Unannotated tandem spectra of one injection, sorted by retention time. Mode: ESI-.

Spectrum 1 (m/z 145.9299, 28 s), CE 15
70.3240 100

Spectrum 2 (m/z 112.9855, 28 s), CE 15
99.9248 100

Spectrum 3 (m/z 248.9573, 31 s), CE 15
180.9120 63
166.8641 100
128.9941 37
128.8407 46
85.1122 56
69.0491 46

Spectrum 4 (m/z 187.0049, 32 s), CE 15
143.8807 18
122.9327 20
108.0565 9
107.0493 100

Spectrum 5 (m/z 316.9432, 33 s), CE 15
273.8779 100
230.8836 27
228.8843 90
227.0842 41
226.8743 27
209.8757 24
208.8682 83
155.9469 73
146.9380 49
144.9595 25
136.9360 37
121.0286 56

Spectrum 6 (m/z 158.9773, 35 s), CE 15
114.9857 100
86.9940 50
70.9983 56

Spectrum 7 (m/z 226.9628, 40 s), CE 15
180.9103 15
178.0722 100
136.9251 23
136.9218 53
135.9148 25

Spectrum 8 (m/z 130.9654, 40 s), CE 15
70.1176 100

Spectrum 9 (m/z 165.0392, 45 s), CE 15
165.0365 100
137.0406 46
121.9495 76
119.0598 48
80.9640 43
75.0091 63

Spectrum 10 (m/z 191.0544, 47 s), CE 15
191.0541 100
185.2216 4
174.0537 4
173.0443 5
171.0291 4
155.0965 5
138.0250 4
135.0293 4
129.0202 5
127.0393 11
126.9904 3
117.0089 4
111.0456 4
111.0085 18
109.0302 4
96.9586 4
93.0344 10
86.0323 5
85.9788 4
85.0300 19
75.0182 3
71.0134 4

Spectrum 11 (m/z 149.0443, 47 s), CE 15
149.0426 100
117.9745 62
71.0125 83

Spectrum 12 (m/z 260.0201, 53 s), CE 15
260.0201 27
214.9991 20
199.0055 24
187.0389 4
187.0053 4
181.0704 7
181.0655 5
180.0655 100
165.0525 12
163.0384 29
150.0312 56
136.0735 5
135.0443 10
121.0285 38
120.0536 13
119.0499 90
118.9399 8
109.0280 4
105.0312 5
96.9599 5
93.0341 20
79.9560 9

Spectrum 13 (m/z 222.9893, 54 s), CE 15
168.0235 28
167.0192 33
166.8628 31
162.8347 26
159.0376 54
152.9158 28
136.9209 36
124.1487 31
124.0125 69
124.0056 75
114.0252 29
90.0513 75
79.9575 100
53.9951 26

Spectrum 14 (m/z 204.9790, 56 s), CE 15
204.9770 68
191.0470 26
167.8762 44
162.8364 30
127.0020 100
126.8796 44
126.0253 32
125.0236 84
124.0431 42
119.9369 28
107.0352 44
99.0346 54
97.0268 33
89.0361 54
82.0055 49

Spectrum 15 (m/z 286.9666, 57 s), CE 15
258.0887 3
222.8383 3
199.9396 3
192.0617 2
169.0287 4
168.0285 2
167.1701 4
167.0200 100
155.9504 10
134.9161 5
129.0435 2
127.9546 8
124.0145 27
112.0082 3
111.9639 4
111.0110 2
110.0213 3
97.0025 4
96.9612 8
96.0200 6

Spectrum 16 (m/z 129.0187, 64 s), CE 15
129.0287 100
128.0360 62

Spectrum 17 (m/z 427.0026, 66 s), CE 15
324.9987 11
322.9911 19
282.9757 9
262.8617 8
260.8707 10
250.0747 11
238.9879 21
234.9796 7
232.8731 10
203.0831 8
194.0467 11
193.0209 14
191.0185 73
173.0079 17
129.0187 14
123.0066 9
117.9365 7
111.1266 7
111.0138 13
111.0080 100
104.9522 8
98.0235 18

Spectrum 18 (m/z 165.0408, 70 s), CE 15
165.0412 94
108.0200 100

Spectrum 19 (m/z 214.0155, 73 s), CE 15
214.0146 100
172.9928 4
172.0035 47
170.9989 40
155.9882 8
150.0555 8
149.0460 2
143.9870 3
136.0397 9
135.0647 18
134.0611 46
133.0530 3
131.0854 8
117.0201 3
108.0543 3
108.0457 10
107.0375 18
96.9600 7
94.0405 5
93.0514 3
92.0501 17
79.9567 13

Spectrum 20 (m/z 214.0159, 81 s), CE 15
214.0158 100
172.9969 8
172.0061 22
172.0008 24
170.9974 97
158.9375 9
155.0583 15
136.0760 22
136.0401 39
134.0609 37
134.0254 8
131.0806 16
129.0362 22
124.0160 6
115.0020 6
111.0453 8
107.0372 18
94.0272 14
79.9582 11

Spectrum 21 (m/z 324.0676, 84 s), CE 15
324.0715 2
207.8555 2
196.0292 4
187.0414 2
181.0437 3
175.0231 2
150.0548 2
149.0437 9
148.0396 100
147.0336 6
146.0234 5
134.0464 20
120.0446 15
119.0485 4
107.0349 7
99.0077 6
95.0181 2
92.1014 2
92.0507 6
87.0107 3
85.0292 2
80.0230 2

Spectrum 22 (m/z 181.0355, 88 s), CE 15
181.0355 67
166.0169 49
166.0088 27
152.9173 24
141.0004 27
140.8656 28
139.0624 34
139.0579 44
138.0546 88
138.0308 64
136.9234 26
123.0332 27
123.0144 69
123.0083 100
122.0230 39
120.0449 39
109.0280 29
108.0487 25
108.0436 80
94.0063 25
93.0324 26
69.0351 31

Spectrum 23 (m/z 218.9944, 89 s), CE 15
159.0628 8
157.0755 23
141.0172 9
138.0531 11
136.0371 14
125.0210 24
125.0153 5
124.0161 100
123.0110 8
121.0292 17
97.9715 18
79.9554 8
66.9168 12

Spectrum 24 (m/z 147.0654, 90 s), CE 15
147.0673 69
92.0503 74
74.5732 38
57.4205 100
55.9823 51

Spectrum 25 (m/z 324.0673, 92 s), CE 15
324.0711 5
244.0600 6
223.1021 7
207.8623 6
203.0736 9
198.9910 12
195.9960 6
190.1787 5
177.0279 5
171.9243 5
152.0352 6
151.0409 23
149.0428 12
148.0401 100
146.0253 6
135.9021 7
134.0479 5
128.0693 17
120.0423 10
113.0216 5
94.0283 8
64.8966 6

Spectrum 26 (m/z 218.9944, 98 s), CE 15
218.9965 7
203.9714 4
166.8640 4
164.0604 3
158.0787 4
158.0732 3
157.0759 79
144.0419 4
140.0325 2
139.0395 17
131.0714 2
130.0619 2
129.0565 5
126.0141 2
125.0210 6
124.0157 100
123.0079 19
108.0199 2
87.0438 3

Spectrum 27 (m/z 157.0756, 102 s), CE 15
157.0729 52
142.9240 63
139.8899 100
69.8977 56

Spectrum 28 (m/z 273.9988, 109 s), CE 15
273.9989 7
230.0091 2
195.0470 4
194.0445 40
151.0581 11
150.0548 100
93.0340 19

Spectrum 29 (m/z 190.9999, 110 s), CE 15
180.0244 54
150.0544 25
148.0403 43
144.0421 24
138.0289 84
137.0236 100
136.0385 15
121.9982 20
111.0454 19
111.0095 39
103.0380 15

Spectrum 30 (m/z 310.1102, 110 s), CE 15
310.1060 32
267.0986 20
231.8181 13
194.0569 13
185.0478 13
179.0751 37
179.0638 19
178.0727 100
178.0482 15
171.9856 14
169.8993 13
166.9882 13
164.0351 12
163.0495 21
163.0427 13
160.0419 14
149.0582 14
140.9979 15
136.0166 15
133.0138 76
131.0501 16
101.0241 14

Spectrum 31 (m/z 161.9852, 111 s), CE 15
161.9845 81
152.1918 13
144.8877 10
126.1643 12
108.0220 28
108.0070 11
103.0290 9
97.0197 12
89.9407 12
88.9877 12
83.0341 54
82.9280 11
82.0289 100
80.0253 8
77.9658 70
72.9743 17
66.0191 11
61.9152 9
54.9657 14

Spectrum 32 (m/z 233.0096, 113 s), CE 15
233.0134 6
203.0025 4
154.0569 8
153.0556 62
153.0176 44
151.0403 5
139.0342 6
138.0314 26
136.0490 13
135.0449 100
121.0285 7
121.0221 5
120.0211 70
111.0447 4
110.0316 3
109.0289 72
108.0200 6
107.0494 11
100.0044 6
93.0332 4
92.0268 10
65.0413 3

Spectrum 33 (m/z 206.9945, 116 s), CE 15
206.9945 100
200.9200 10
190.1325 5
179.0024 26
171.9036 6
168.0631 13
163.8156 5
128.0436 9
127.0395 42
126.0538 5
121.8753 5
111.0452 6
99.0692 4
99.0456 33
97.0413 5
97.0301 6
80.9649 13
79.9576 25
79.9541 6
79.0316 5
72.9594 5
71.0500 40

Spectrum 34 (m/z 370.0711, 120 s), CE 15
195.0471 5
194.0437 50
151.0581 8
150.0547 100
93.0342 28

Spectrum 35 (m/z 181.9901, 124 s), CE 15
181.9901 100
105.9596 2

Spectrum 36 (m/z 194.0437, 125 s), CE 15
194.0456 7
180.0287 15
179.0060 8
161.0641 12
153.0010 7
152.1743 8
152.0708 9
151.0606 19
150.0547 100
150.0021 8
148.0404 12
146.0299 6
146.0230 16
139.0729 8
137.0219 11
121.0277 48
109.0110 6
106.0421 6
95.0506 17
93.0944 9
92.0494 73
92.0292 14

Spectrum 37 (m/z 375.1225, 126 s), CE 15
375.1219 27
308.9043 3
299.0737 13
243.1191 2
227.9913 3
203.0307 4
203.0003 62
201.1115 5
181.9910 14
181.9838 4
175.0218 3
165.0550 5
151.1565 3
123.0448 100
122.0374 10
121.0287 4
113.0232 12
111.0483 3
99.0094 3
95.0123 3
85.0293 7
79.9561 7

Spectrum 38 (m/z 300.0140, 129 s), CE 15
300.0145 13
260.0925 8
223.0596 37
220.0601 17
208.0360 54
193.0126 31
179.0672 7
177.0726 13
176.0704 100
164.0459 25
163.0384 12
149.0809 11
149.0231 30
148.0760 68
147.0469 6
124.0067 40
123.0441 7
121.0285 10
120.0532 7
119.0494 78
106.9801 6
79.9568 6

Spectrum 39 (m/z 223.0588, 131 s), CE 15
223.0602 80
193.0115 100
182.1206 39
182.0786 41
181.0446 37
163.0379 59
156.0674 53
156.0626 35
151.0372 100
149.0210 61
138.0442 54
138.0314 39
124.0170 56
123.0458 49
121.0267 66
116.0710 46
114.0646 44
113.0360 63
112.0782 39
109.0656 44
108.0217 73

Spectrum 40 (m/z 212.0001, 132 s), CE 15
211.9994 78
184.9898 2
176.9905 2
169.0840 9
150.0288 2
136.1392 2
136.0410 3
135.0450 2
133.0497 7
132.0445 100
123.0810 15
122.0320 4
79.9566 4

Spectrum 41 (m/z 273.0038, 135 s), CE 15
196.0684 12
196.0062 4
195.0639 100
194.0537 12
193.0491 54
192.0634 15
182.0187 5
179.0271 4
178.0257 32
151.0765 15
149.0598 48
148.0566 4
137.0582 5
136.0520 14
135.0443 31
134.0368 87
133.0279 4
123.0443 4
123.0316 3
123.0070 4
120.0518 5
119.0506 5

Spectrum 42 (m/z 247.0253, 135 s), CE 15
219.0690 69
192.0435 49
188.0712 36
168.0605 24
167.0706 19
167.0346 90
159.0585 19
149.0611 31
146.0635 24
137.0579 100
135.0407 43
133.0154 20
130.0811 34
128.0173 22
124.0475 27
123.0454 62
122.0367 88
121.0272 34
119.0503 55
109.0302 24
108.0207 27
73.1072 35

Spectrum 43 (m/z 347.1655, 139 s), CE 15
347.1637 100
269.0611 19
219.1043 15
205.0862 19
199.0768 20
173.0221 35
171.0609 19
166.0228 19
166.0068 16
151.0385 47
150.0342 61
136.9883 14
135.0458 15
113.0267 16
113.0221 25
111.0806 18
106.9792 16
106.0430 18
96.9592 18
85.0291 27
80.1065 18
71.0492 15

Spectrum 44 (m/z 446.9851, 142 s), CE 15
446.9855 2
213.9964 4
213.0029 9
212.0000 100
132.0446 5
80.9651 4
79.9573 3

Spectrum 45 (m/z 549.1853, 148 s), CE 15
425.9154 7
350.1564 8
313.1130 6
288.0205 8
287.0211 100
258.0759 9
223.1030 8
222.1211 9
212.0012 12
208.0690 11
207.0633 41
198.9904 9
196.0665 7
178.0507 18
164.0755 7
163.0754 21
153.0182 7
151.0388 9
145.0617 14
127.0521 13
113.0241 24
99.0062 7

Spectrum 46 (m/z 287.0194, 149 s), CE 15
287.0194 11
209.0799 5
208.0677 12
207.0645 100
164.0792 9
163.0754 78
161.0599 4
135.0444 4
122.0369 12
109.0290 2

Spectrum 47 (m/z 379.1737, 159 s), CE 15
379.1730 100
370.0737 1
362.1683 2
361.1633 5
333.1381 1
260.9483 1
204.0715 1
203.0698 12
189.0524 1
188.0456 5
161.0515 1
160.0523 5
113.0242 1
96.9605 3

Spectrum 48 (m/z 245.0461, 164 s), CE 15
245.0464 25
231.2779 3
178.0506 5
167.0932 3
167.0338 4
166.0953 18
165.0908 100
164.0835 44
151.0725 4
150.0664 4
149.0597 12
146.0644 4
144.0499 3
135.0440 7
134.0373 4
128.0540 2
122.0363 5
121.0650 2
111.0460 3
107.0130 3
80.9644 2
79.9574 3

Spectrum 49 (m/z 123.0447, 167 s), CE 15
123.0473 100
123.0433 25
122.0353 20

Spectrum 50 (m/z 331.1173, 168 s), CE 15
331.1176 100
316.0945 1
313.1053 1
303.0693 1
302.0725 3
301.0707 19
181.0157 2
177.1265 1
168.0257 1
149.0976 1
146.0448 1
102.0553 1
96.9600 4
79.9580 1

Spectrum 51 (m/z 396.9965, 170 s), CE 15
189.0026 3
188.0086 7
187.0057 100
108.0536 3
107.0499 34
79.9576 3

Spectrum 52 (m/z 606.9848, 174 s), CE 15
398.9926 3
397.9984 6
396.9963 24
189.0008 5
188.0084 8
187.0051 100
107.0499 13
79.9570 3

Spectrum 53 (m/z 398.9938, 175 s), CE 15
190.0113 3
190.0028 4
189.0121 7
189.0011 46
188.0081 41
187.0053 100
108.0538 16
107.0494 56
81.9524 4
79.9571 5

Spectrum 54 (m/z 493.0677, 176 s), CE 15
320.1893 19
319.1861 100
275.1965 6
273.1819 2
193.0325 3
189.0020 4
188.0073 6
187.0052 65
113.0241 5
107.0499 14
99.0089 3
87.0087 2
85.0294 4

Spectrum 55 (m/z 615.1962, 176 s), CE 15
419.9958 4
405.0353 2
404.0344 2
397.9977 5
396.9974 10
377.0755 3
322.0349 3
239.1156 3
231.9941 2
189.0007 7
188.0079 8
187.0049 100
150.0547 3
107.0497 20
80.9668 2

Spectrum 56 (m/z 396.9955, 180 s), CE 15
336.1739 4
221.0431 5
219.9706 2
216.0240 5
205.0067 2
203.1068 3
194.0488 2
190.0630 2
189.0002 6
188.0074 11
187.0053 100
166.1292 3
163.0706 4
123.0480 2
109.0565 3
107.0500 37
93.0334 4

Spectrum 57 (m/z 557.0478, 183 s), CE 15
557.0483 4
478.0962 6
477.0942 23
383.0240 3
382.0231 13
381.0218 62
302.0707 23
301.0673 100
287.0477 3
286.0442 9
257.0797 4
254.9786 5
242.0551 9
229.0147 6
201.0157 5
199.0391 3
175.0242 5
174.0308 3
151.0033 7
149.0608 3
145.0607 5
113.0241 6

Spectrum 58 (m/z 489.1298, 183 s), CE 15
489.1293 41
415.0536 29
354.1314 31
317.0628 29
314.1035 26
281.1078 29
271.1017 32
268.0544 44
261.0531 27
255.1423 25
240.0327 26
221.1572 24
216.0253 79
195.0664 37
187.0065 100
185.0967 49
161.0581 26
146.0674 44
145.0604 66
113.0221 44
95.0134 54
85.0299 50

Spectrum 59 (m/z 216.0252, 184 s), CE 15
171.0602 35
159.0422 35
140.9875 22
139.0394 100
131.0493 18
122.9537 28
122.0340 18
121.0306 46
107.0509 39
79.9570 16

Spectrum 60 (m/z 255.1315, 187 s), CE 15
230.0430 31
225.0413 26
190.0139 56
187.0410 54
182.1284 33
178.1235 27
178.0827 67
177.0549 53
173.0459 56
168.0079 27
163.0329 26
160.9327 33
159.0450 94
145.0603 100
142.1225 26
133.0637 61
131.8950 40
123.0816 47
107.0495 57
98.0665 43
91.0565 26
77.9688 41

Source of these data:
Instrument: Waters SYNAPT G2-S
